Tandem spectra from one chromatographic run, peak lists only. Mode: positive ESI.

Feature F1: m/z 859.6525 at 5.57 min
859.6584 999
823.4979 9
799.4887 12
772.5480 6
469.3605 78
469.3258 50
452.3838 11
413.2661 564
411.9575 8
391.2747 8
184.0737 86

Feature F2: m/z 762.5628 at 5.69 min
762.5588 999
756.5712 8
756.5294 11
745.5477 8
704.5820 7
704.5295 7
704.5015 5
703.4866 29
675.5396 14
621.4848 111
579.4921 19
573.4828 31
476.3111 13
219.1750 8
184.0732 178
125.0011 7

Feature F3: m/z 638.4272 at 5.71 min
638.4313 309
621.3095 999
565.2480 125
509.1828 262
453.1196 60
397.0607 16
335.1786 37
279.1087 41
271.2083 19
241.1950 10
223.0514 24
213.1677 18
88.1131 84

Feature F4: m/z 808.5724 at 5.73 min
808.5652 999
790.5624 13
790.5223 5
778.5358 5
678.4645 8
666.4401 8
650.4395 19
649.5299 12
649.4682 10
620.4323 10
578.3842 8
550.3506 12
537.3385 5
371.1783 7
186.0764 10
185.0762 15
184.0726 113

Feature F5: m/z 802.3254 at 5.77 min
799.9800 16
785.5272 278
784.5236 11
743.4610 21
729.4642 41
619.4692 19
220.1774 500
219.1741 999
203.1425 20

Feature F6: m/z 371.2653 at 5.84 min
371.2687 999
362.2638 393
354.3848 139
354.3463 32
264.2680 278
240.0330 66
239.1486 26
222.0250 38
184.0753 62
180.9558 71
162.9470 212
136.9365 7
129.0558 48
125.0032 19
118.9221 67
104.1077 6
86.1017 42
81.0697 20
67.0563 28
57.0713 9
55.0545 13

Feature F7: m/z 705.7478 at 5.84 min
703.3141 41
687.5667 75
186.0781 223
185.0768 489
184.0735 999
125.0004 38
86.0976 22

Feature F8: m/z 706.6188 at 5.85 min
704.3130 27
703.5693 22
688.5731 47
187.0810 55
186.0779 360
185.0768 437
184.0736 999
125.0000 24

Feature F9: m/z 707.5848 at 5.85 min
707.5845 999
705.5851 9
705.3073 6
689.5712 9
187.0819 29
186.0775 102
185.0767 90
184.0732 185

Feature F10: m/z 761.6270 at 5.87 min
761.6236 145
703.5739 999
184.0735 236

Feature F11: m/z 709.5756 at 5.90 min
704.5948 41
650.5081 999
568.4877 55
526.5138 468
520.5030 46
502.4963 85
496.4893 42
186.0771 323
185.0774 299
184.0735 779

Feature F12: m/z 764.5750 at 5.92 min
762.0621 16
756.5528 58
747.5833 15
745.5064 52
729.5599 29
725.5512 19
706.5347 999
705.5732 65
704.5794 139
703.5731 126
623.5332 53
623.4970 247
579.5667 19
579.5359 150
503.3078 13
502.3297 14
450.2975 12
337.2791 29
185.0774 13
184.0724 476
124.9967 13

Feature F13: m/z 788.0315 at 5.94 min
788.0384 127
785.0370 45
784.5745 30
783.5804 67
782.5662 999
780.5394 25
777.5944 25
777.5730 53
776.5801 570
776.5414 79
758.5752 20
757.5476 49
730.6086 24
729.5939 64
729.5715 58
727.5889 19
727.5620 107
647.5020 414
604.4960 22
603.5320 55
599.5063 22
520.3362 66
502.3279 59
361.2669 26
203.1854 21
186.0779 43
185.0766 88
184.0738 878

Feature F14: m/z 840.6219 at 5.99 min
840.6141 308
822.6334 10
782.5688 999
184.0733 103

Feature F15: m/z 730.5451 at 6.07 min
728.2490 34
712.5798 61
185.0761 211
184.0733 999
124.9998 27

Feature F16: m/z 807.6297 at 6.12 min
804.9798 270
624.5049 29
551.3309 24
497.3431 35
496.3379 32
185.0763 411
184.9625 58
184.0735 999
125.0006 88
86.0984 33

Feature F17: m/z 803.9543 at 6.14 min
784.5739 187
783.5691 999
782.5643 912
745.5638 11
745.4715 17
621.4896 24
603.5308 20
413.2653 52
185.0761 52
184.0731 518

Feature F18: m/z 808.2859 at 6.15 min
805.9822 90
186.0776 119
185.0763 335
184.0732 999
124.9998 41

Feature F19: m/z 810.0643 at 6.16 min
807.5738 26
806.9770 21
806.5612 31
794.5699 23
186.0770 107
185.0761 238
184.0732 999
124.9996 35

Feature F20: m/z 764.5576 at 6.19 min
764.5512 999
762.0912 6
758.5629 11
623.5020 401
579.5318 151
524.3117 6
184.0730 158

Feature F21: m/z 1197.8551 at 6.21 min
1197.8590 75
855.5659 28
854.5557 41
832.5801 170
832.5406 14
830.5541 23
808.5840 42
807.5681 122
806.5610 177
805.5480 60
804.5468 15
794.5871 19
784.5733 15
783.6024 34
783.5682 166
782.5650 999
781.5914 15
780.5469 27
759.5746 43
758.5599 110
599.5035 32
526.3326 38
496.3402 42
478.3198 59
313.2715 29
184.9602 17
184.0731 203
125.0009 29

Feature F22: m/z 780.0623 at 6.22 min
761.5797 17
760.5754 459
759.5721 999
758.5679 741
721.4794 21
597.4827 12
186.0783 11
185.0762 63
184.0741 465

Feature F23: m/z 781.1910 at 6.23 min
779.0450 15
763.5760 22
762.5891 116
762.5618 66
761.5768 463
760.6368 20
760.5764 815
759.5699 720
758.5659 406
745.4777 35
722.4787 181
721.5125 50
721.4804 66
621.4752 45
598.4896 163
597.4893 91
579.5296 29
576.5073 43
575.5065 58
526.3252 21
187.0821 16
186.0787 88
185.0759 127
184.0733 999
146.9889 21
146.9794 31
125.0005 20
86.0985 24

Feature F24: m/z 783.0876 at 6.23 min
781.0542 48
780.0563 48
526.3301 11
496.3400 23
185.0759 131
184.9613 14
184.0732 999
166.0621 11
125.0000 79
86.0980 40

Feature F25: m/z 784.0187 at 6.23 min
781.0515 52
497.3430 13
186.0773 22
185.0761 292
184.0730 999
124.9999 65
86.0978 33

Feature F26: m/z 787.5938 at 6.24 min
785.0435 31
783.5914 23
783.5643 50
782.5668 999
759.5688 130
758.5668 948
187.0807 69
186.0775 172
185.0764 146
184.0735 500

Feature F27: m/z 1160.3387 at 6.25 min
1160.3335 932
805.5850 18
805.5481 15
805.5208 41
804.5482 490
784.5791 28
783.5999 25
783.5657 88
782.5668 403
781.5560 252
780.5515 993
772.5744 31
770.6259 18
770.5572 58
768.5837 54
767.5865 39
761.5804 31
760.5753 50
759.5693 222
758.6282 19
758.5676 999
745.4777 53
721.4597 37
719.5741 17
621.4841 20
597.4767 39
185.0746 17
184.0728 130

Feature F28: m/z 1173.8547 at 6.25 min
832.6191 11
832.5912 20
830.5583 11
808.5851 126
807.6040 16
807.5596 30
806.5962 25
806.5634 52
805.5712 16
804.5615 11
796.5682 13
784.5719 42
783.5712 453
782.5636 999
781.5482 25
780.5577 32
759.5665 78
758.5685 302
185.0787 12
184.0726 91

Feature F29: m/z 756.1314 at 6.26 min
185.0747 23
184.0722 999
124.9999 25
86.0947 26

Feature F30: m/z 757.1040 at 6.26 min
502.3290 63
185.0736 57
184.0726 999
124.9994 47

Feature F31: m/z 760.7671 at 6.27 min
758.1323 182
577.5077 20
504.3326 14
503.3293 14
498.3427 28
497.3405 31
186.0772 381
185.0753 581
184.9612 20
184.0727 999
124.9997 77
86.0974 37

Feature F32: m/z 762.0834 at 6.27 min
760.5675 35
759.5706 18
759.1301 27
758.5657 28
187.0799 47
186.0771 303
185.0761 395
184.0727 999
124.9992 45
86.0975 21

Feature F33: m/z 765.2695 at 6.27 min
624.5040 999
623.4967 113
580.5349 352
579.5325 61

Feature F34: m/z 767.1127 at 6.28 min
759.5684 144
758.5635 999
756.1368 12
184.0723 171

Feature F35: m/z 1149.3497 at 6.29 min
1149.3384 53
783.5682 63
782.5649 501
781.5486 32
780.5476 39
760.5733 10
759.5682 162
758.5656 999
184.0725 80

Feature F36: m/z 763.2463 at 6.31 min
761.5858 60
760.5623 114
759.5884 64
759.5563 57
748.5756 83
580.5328 44
500.3362 33
188.0814 57
187.0803 215
186.0779 645
185.0757 497
184.0724 999
125.0002 43

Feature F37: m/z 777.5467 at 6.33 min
777.5410 999
775.0103 6
772.5102 7
761.5785 8
760.5735 29
759.5728 24
758.5616 40
737.4365 19
664.2678 16
649.9258 8
649.4230 47
637.4207 11
636.5199 6
580.5365 32
579.5195 6
576.5079 8
575.5016 46
521.3052 6
503.3322 13
502.3261 122
502.2612 6
490.2972 10
478.3268 110
419.2508 5
184.0735 31

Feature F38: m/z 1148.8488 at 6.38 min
786.5862 39
785.5934 48
784.5867 89
783.5715 21
782.5688 88
781.5453 45
780.5496 91
760.5695 32
759.5743 212
758.5660 999
756.5390 13
747.5702 70
746.5693 194
721.4695 13
720.5545 16
184.0728 67

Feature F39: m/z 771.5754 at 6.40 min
771.5679 999
759.5624 19
758.5645 279
754.5839 22
754.5459 39
741.5401 25
740.5240 26
718.5290 6
717.5172 7
716.5247 10
630.5414 5
600.5098 29
599.5165 11
599.4813 12
582.5423 541
581.5381 163
580.5396 178
579.5305 86
576.5264 8
327.2949 13
185.0767 31
184.0733 225

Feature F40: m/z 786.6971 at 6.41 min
784.0610 157
186.0782 248
185.0771 544
184.0740 999
125.0006 50

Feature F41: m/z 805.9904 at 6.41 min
803.9693 10
786.5857 270
785.5848 999
784.5820 887
759.5710 27
758.5707 16
747.4899 49
623.4952 38
601.5234 11
185.0769 54
184.0735 581
125.0010 12

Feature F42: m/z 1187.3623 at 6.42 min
1187.3564 408
1046.2296 32
831.5547 19
810.6038 42
809.5783 96
808.5850 330
807.5847 26
807.5560 90
806.5600 512
798.6002 24
797.5865 37
796.5954 40
786.6049 22
786.5799 42
785.5842 239
784.5787 999
783.5656 28
782.5687 110
773.5829 28
772.5881 113
760.5610 16
759.5696 85
758.5646 155
747.5724 41
747.4888 38
746.5700 47
624.5053 16
184.0730 98

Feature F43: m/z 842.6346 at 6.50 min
842.6337 224
784.5826 999
184.0732 116

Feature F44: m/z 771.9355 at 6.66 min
770.1030 21
769.1213 14
768.5909 13
766.5750 54
764.5948 26
763.5920 45
762.5865 48
761.5861 165
760.5821 454
742.5676 12
724.4951 19
723.4893 54
600.5009 11
599.4994 40
577.5192 19
504.3454 38
478.3274 17
187.0814 12
186.0779 88
185.0762 127
184.0736 999
125.0004 23

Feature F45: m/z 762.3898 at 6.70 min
760.5887 14
760.1461 132
579.5235 13
498.3451 18
497.3414 20
186.0779 288
185.0762 555
184.0732 999
125.0000 61
86.0981 24

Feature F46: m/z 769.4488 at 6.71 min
762.5908 34
761.5862 563
760.5817 999
758.1426 14
628.5356 11
185.0762 41
184.0735 267

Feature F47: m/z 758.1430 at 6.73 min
740.6098 12
739.6199 16
185.0753 40
184.0737 999
125.0005 29
86.0982 17

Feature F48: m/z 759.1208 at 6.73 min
756.1931 23
740.6262 13
185.0758 128
184.0729 999
124.9995 42
86.0978 16

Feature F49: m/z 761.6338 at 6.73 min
759.6914 15
759.1411 262
578.5190 35
505.3454 22
497.3408 55
496.3380 42
479.3306 16
185.0753 426
184.9620 79
184.8649 25
184.8497 50
184.0729 999
166.0625 16
125.0003 100
86.0982 41

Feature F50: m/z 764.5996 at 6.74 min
764.5919 999
762.1257 8
761.5728 5
760.5803 10
579.5320 103
187.0807 16
186.0770 63
185.0757 67
184.0729 123

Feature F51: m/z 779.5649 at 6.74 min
779.5557 999
777.0544 6
772.5662 6
765.4800 7
763.5856 10
762.6064 7
762.5775 10
761.6028 18
761.5787 31
760.5806 100
739.4608 10
720.5289 24
666.2789 8
651.9357 7
651.4353 34
638.5737 7
638.5377 10
638.4283 10
596.5458 6
577.5159 39
504.3439 94
504.2729 6
479.3356 6
478.3291 71
445.2759 5
185.0773 6
184.0732 42

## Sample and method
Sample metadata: run type: pooled QC; method: reversed phase LC-QTOF
Dataset: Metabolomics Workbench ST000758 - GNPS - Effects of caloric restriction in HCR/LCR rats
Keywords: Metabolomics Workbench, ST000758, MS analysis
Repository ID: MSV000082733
